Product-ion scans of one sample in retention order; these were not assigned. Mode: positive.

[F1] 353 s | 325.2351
> 325.231	1000
> 95.084	277
> 242.262	211
> 115.041	198
> 323.217	194
> 244.082	186
> 199.036	169
> 251.045	153
> 307.290	149
> 176.999	95

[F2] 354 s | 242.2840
> 242.287	1000
> 121.101	146
> 126.100	105
> 195.106	74

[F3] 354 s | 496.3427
> 184.073	1000
> 275.176	152
> 229.039	130
> 389.964	110
> 313.272	105
> 478.335	103
> 160.083	99
> 189.118	97
> 479.290	97
> 346.107	95
> 469.305	95
> 391.917	93
> 285.961	91
> 335.222	87
> 341.199	85
> 443.935	83
> 494.271	79
> 437.325	73
> 440.193	69
> 301.095	67
> 413.173	63
> 459.018	53

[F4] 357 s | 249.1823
> 249.183	1000
> 137.060	363
> 164.926	179
> 207.209	156
> 115.079	79

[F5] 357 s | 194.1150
> 194.118	1000
> 135.041	475
> 167.071	345
> 107.058	192

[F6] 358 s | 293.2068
> 293.208	1000
> 125.032	109
> 247.207	108
> 157.046	83
> 150.937	80
> 175.111	79
> 181.100	62
> 291.225	58
> 222.123	46
> 291.189	44
> 179.067	24

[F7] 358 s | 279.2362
> 137.143	1000
> 167.146	787
> 243.221	585
> 95.084	553
> 205.081	521
> 120.054	510
> 261.190	510
> 268.906	489
> 209.142	479
> 238.185	447
> 245.126	393
> 261.224	393
> 213.924	383
> 149.017	234

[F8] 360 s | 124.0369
> 124.037	1000
> 107.073	289
> 106.058	136

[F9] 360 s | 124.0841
> 124.085	1000
> 96.081	72
> 91.018	16

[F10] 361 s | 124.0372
> 124.086	1000
> 124.037	263
> 123.091	116
> 124.390	16

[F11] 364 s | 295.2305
> 179.143	1000
> 277.217	741
> 295.228	316
> 85.064	281
> 293.205	251
> 194.001	228
> 144.087	224
> 162.134	217
> 117.064	198
> 237.104	179
> 141.092	167
> 149.132	167
> 234.969	167
> 293.182	141
> 293.278	137
> 169.082	133
> 181.083	125
> 203.099	122

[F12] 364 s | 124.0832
> 124.087	1000
> 124.039	236
> 123.092	157
> 124.174	30

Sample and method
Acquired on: maXis
This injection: run type: blank
Title: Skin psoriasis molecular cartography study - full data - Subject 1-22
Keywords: Skin, Psoriasis
